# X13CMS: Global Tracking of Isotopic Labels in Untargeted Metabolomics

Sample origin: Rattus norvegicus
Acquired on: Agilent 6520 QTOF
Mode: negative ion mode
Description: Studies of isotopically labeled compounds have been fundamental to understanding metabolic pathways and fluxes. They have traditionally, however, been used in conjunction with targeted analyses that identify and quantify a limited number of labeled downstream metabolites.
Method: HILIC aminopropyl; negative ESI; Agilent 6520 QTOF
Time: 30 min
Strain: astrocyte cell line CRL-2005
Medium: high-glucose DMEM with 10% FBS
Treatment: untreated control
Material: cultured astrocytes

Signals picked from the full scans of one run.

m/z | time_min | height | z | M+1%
248.060 | 0.20 | 3.0e3 | - | -
289.117 | 0.24 | 4.0e3 | - | -
248.062 | 0.32 | 2.7e3 | - | -
286.099 | 0.42 | 3.7e3 | - | -
141.009 | 0.65 | 3.0e3 | - | -
253.065 | 0.65 | 2.5e3 | - | -
250.071 | 0.67 | 2.5e3 | - | -
263.053 | 0.71 | 3.1e3 | - | -
276.092 | 0.71 | 2.9e3 | - | -
288.070 | 0.73 | 2.5e3 | - | -
101.056 | 0.78 | 3.4e3 | - | -
141.014 | 0.78 | 3.2e3 | - | -
141.010 | 0.82 | 3.0e3 | - | -
253.068 | 0.85 | 2.7e3 | - | -
145.026 | 0.93 | 3.2e3 | - | -
277.116 | 0.96 | 2.9e3 | - | -
253.019 | 1.03 | 5.4e3 | 1 | 23
194.934 | 1.03 | 3.4e3 | - | -
100.986 | 1.04 | 3.3e3 | - | -
195.040 | 1.06 | 2.6e3 | - | -
145.026 | 1.17 | 2.9e3 | - | -
276.092 | 1.28 | 2.7e3 | - | -
426.281 | 1.31 | 1.2e4 | 1 | 27
454.313 | 1.31 | 6.1e3 | 1 | 37
460.268 | 1.31 | 5.0e3 | - | -
488.299 | 1.31 | 3.0e3 | - | -
248.066 | 1.35 | 2.8e3 | - | -
564.338 | 1.45 | 5.0e3 | 1 | 38
713.122 | 1.45 | 3.7e3 | - | -
653.293 | 1.47 | 1.3e4 | 1 | 40
671.261 | 1.47 | 1.3e4 | 1 | 41
738.296 | 1.47 | 1.1e4 | 1 | 36
675.275 | 1.47 | 6.5e3 | - | -
1083.421 | 1.47 | 5.8e3 | 1 | 60
557.103 | 1.47 | 4.0e3 | - | -
809.247 | 1.47 | 3.8e3 | - | -
919.550 | 1.47 | 3.6e3 | 1 | 71
1307.547 | 1.47 | 2.6e3 | - | -
1333.575 | 1.48 | 6.6e3 | 1 | 70
580.332 | 1.48 | 6.4e3 | 1 | 43
891.520 | 1.48 | 6.4e3 | 1 | 66
635.283 | 1.48 | 3.6e3 | - | -
1295.891 | 1.48 | 3.4e3 | 1 | 84
1353.932 | 1.48 | 3.0e3 | 1 | 76
1411.972 | 1.48 | 2.8e3 | 1 | 82
725.316 | 1.48 | 2.6e3 | - | -
828.398 | 1.50 | 6.4e3 | 1 | 62
812.397 | 1.50 | 5.5e3 | 1 | 52
653.525 | 1.50 | 4.8e3 | 1 | 60
1237.850 | 1.50 | 4.6e3 | 1 | 68
596.324 | 1.50 | 4.2e3 | - | -
637.504 | 1.50 | 2.9e3 | - | -
651.510 | 1.50 | 2.8e3 | - | -
954.645 | 1.50 | 2.4e3 | - | -
435.283 | 1.51 | 1.1e4 | - | -
485.064 | 1.51 | 1.1e4 | 1 | 31
598.271 | 1.51 | 1.1e4 | 1 | 48
459.323 | 1.51 | 9.6e3 | - | -
844.393 | 1.51 | 8.7e3 | 1 | 48
749.390 | 1.51 | 7.1e3 | - | -
860.389 | 1.51 | 7.1e3 | - | -
508.276 | 1.51 | 5.7e3 | - | -
788.420 | 1.51 | 4.7e3 | 1 | 71
1179.811 | 1.51 | 4.6e3 | 1 | 61
718.373 | 1.51 | 4.6e3 | - | -
625.500 | 1.51 | 4.0e3 | - | -
742.431 | 1.51 | 3.9e3 | - | -
655.538 | 1.51 | 3.5e3 | - | -
804.426 | 1.51 | 3.1e3 | - | -
806.416 | 1.53 | 1.2e4 | 1 | 64
556.261 | 1.53 | 9.4e3 | 1 | 40
227.126 | 1.53 | 7.4e3 | - | -
686.360 | 1.53 | 5.5e3 | - | -
702.362 | 1.53 | 5.2e3 | - | -
1121.770 | 1.53 | 5.1e3 | 1 | 57
651.279 | 1.53 | 4.8e3 | - | -
822.416 | 1.53 | 3.6e3 | 1 | 57
765.380 | 1.53 | 2.9e3 | - | -
592.297 | 1.53 | 2.9e3 | - | -
403.062 | 1.54 | 9.9e3 | - | -
1063.728 | 1.54 | 6.1e3 | 1 | 59
608.291 | 1.54 | 4.4e3 | - | -
572.257 | 1.54 | 3.7e3 | - | -
664.319 | 1.54 | 3.4e3 | - | -
1235.868 | 1.54 | 2.8e3 | - | -
165.040 | 1.56 | 1.1e4 | - | -
1119.786 | 1.56 | 7.2e3 | - | -
489.346 | 1.56 | 5.9e3 | - | -
1061.744 | 1.57 | 1.1e4 | - | -
624.288 | 1.57 | 6.9e3 | - | -
743.629 | 1.59 | 1.3e4 | - | -
350.302 | 1.59 | 1.2e4 | - | -
329.149 | 1.59 | 1.1e4 | - | -
534.482 | 1.59 | 1.0e4 | - | -
261.132 | 1.60 | 1.1e4 | - | -
177.126 | 1.62 | 1.4e4 | - | -
676.318 | 1.62 | 9.3e3 | - | -
221.151 | 1.64 | 1.0e4 | - | -
585.502 | 1.64 | 9.5e3 | - | -
555.398 | 1.64 | 9.1e3 | - | -
223.028 | 1.65 | 1.4e4 | - | -
125.096 | 1.65 | 1.2e4 | - | -
307.063 | 1.65 | 1.2e4 | - | -
361.254 | 1.65 | 1.2e4 | - | -
241.214 | 1.65 | 9.8e3 | - | -
99.080 | 1.65 | 8.0e3 | - | -
241.057 | 1.65 | 7.8e3 | - | -
294.100 | 1.65 | 5.4e3 | - | -
370.327 | 1.67 | 1.3e4 | - | -
409.262 | 1.68 | 1.0e4 | - | -
491.348 | 1.68 | 1.0e4 | - | -
127.039 | 1.68 | 8.5e3 | - | -
787.493 | 1.68 | 7.9e3 | 1 | 54
249.116 | 1.68 | 7.3e3 | - | -
669.431 | 1.68 | 7.3e3 | - | -
433.200 | 1.68 | 7.2e3 | - | -
467.302 | 1.68 | 5.9e3 | - | -
189.090 | 1.68 | 5.7e3 | - | -
497.179 | 1.68 | 4.9e3 | - | -
297.046 | 1.68 | 4.5e3 | - | -
163.061 | 1.70 | 1.3e4 | - | -
715.430 | 1.70 | 7.7e3 | - | -
489.334 | 1.70 | 6.8e3 | - | -
231.103 | 1.70 | 6.8e3 | - | -
153.091 | 1.70 | 5.9e3 | - | -
381.226 | 1.70 | 4.2e3 | - | -
465.296 | 1.70 | 4.0e3 | - | -
272.221 | 1.70 | 3.4e3 | - | -
185.149 | 1.70 | 3.3e3 | - | -
448.172 | 1.72 | 1.4e4 | - | -
423.152 | 1.72 | 1.3e4 | - | -
297.138 | 1.72 | 6.3e3 | - | -
271.224 | 1.72 | 4.8e3 | - | -
699.410 | 1.72 | 4.2e3 | - | -
561.229 | 1.72 | 3.6e3 | - | -
762.394 | 1.72 | 2.9e3 | - | -
465.165 | 1.73 | 8.7e3 | 1 | 34
389.012 | 1.73 | 8.1e3 | - | -
384.306 | 1.73 | 7.9e3 | - | -
209.068 | 1.73 | 7.0e3 | - | -
860.372 | 1.73 | 6.0e3 | 1 | 49
407.020 | 1.73 | 5.4e3 | - | -
1021.462 | 1.73 | 5.3e3 | - | -
347.177 | 1.73 | 3.7e3 | - | -
221.056 | 1.73 | 3.7e3 | - | -
513.173 | 1.73 | 3.6e3 | - | -
680.312 | 1.73 | 3.6e3 | 1 | 68
349.175 | 1.73 | 3.6e3 | - | -
263.116 | 1.73 | 3.3e3 | - | -
130.080 | 1.73 | 2.9e3 | - | -
194.057 | 1.73 | 2.9e3 | - | -
327.192 | 1.73 | 2.7e3 | - | -
388.154 | 1.75 | 1.1e4 | - | -
447.130 | 1.75 | 8.4e3 | - | -
271.086 | 1.75 | 7.8e3 | - | -
171.135 | 1.75 | 7.2e3 | - | -
1065.480 | 1.75 | 6.3e3 | 1 | 55
696.309 | 1.75 | 5.7e3 | - | -
87.009 | 1.75 | 5.1e3 | - | -
171.099 | 1.75 | 4.8e3 | - | -
121.030 | 1.75 | 4.8e3 | - | -
373.043 | 1.75 | 3.6e3 | - | -
363.172 | 1.75 | 3.3e3 | - | -
965.595 | 1.75 | 2.7e3 | - | -
334.155 | 1.75 | 2.7e3 | - | -
133.011 | 1.76 | 1.3e4 | - | -
159.136 | 1.76 | 9.5e3 | - | -
74.992 | 1.76 | 7.5e3 | - | -
223.131 | 1.76 | 6.8e3 | - | -
728.384 | 1.76 | 4.9e3 | - | -
734.385 | 1.76 | 4.5e3 | 1 | 56
215.032 | 1.76 | 3.6e3 | - | -
57.035 | 1.76 | 3.4e3 | - | -
732.281 | 1.76 | 2.7e3 | - | -
995.615 | 1.76 | 2.6e3 | - | -
877.562 | 1.76 | 2.4e3 | - | -
134.060 | 1.78 | 1.3e4 | - | -
894.578 | 1.78 | 1.3e4 | 1 | 55
401.160 | 1.78 | 1.3e4 | 1 | 30
382.272 | 1.78 | 1.2e4 | - | -
140.070 | 1.78 | 8.6e3 | - | -
892.571 | 1.78 | 8.2e3 | 1 | 67
461.179 | 1.78 | 7.8e3 | - | -
181.085 | 1.78 | 7.7e3 | - | -
99.044 | 1.78 | 7.4e3 | - | -
203.083 | 1.78 | 6.8e3 | - | -
143.105 | 1.78 | 6.7e3 | - | -
113.058 | 1.78 | 6.5e3 | - | -
766.375 | 1.78 | 6.1e3 | 1 | 47
108.021 | 1.78 | 5.5e3 | - | -
750.380 | 1.78 | 4.6e3 | 1 | 62
93.034 | 1.78 | 4.4e3 | - | -
193.118 | 1.78 | 4.4e3 | - | -
251.001 | 1.78 | 4.2e3 | - | -
782.370 | 1.78 | 3.9e3 | - | -
793.397 | 1.78 | 3.8e3 | 1 | 62
278.107 | 1.78 | 3.8e3 | - | -
353.178 | 1.78 | 3.3e3 | - | -
139.072 | 1.78 | 3.1e3 | - | -
809.392 | 1.78 | 3.1e3 | - | -
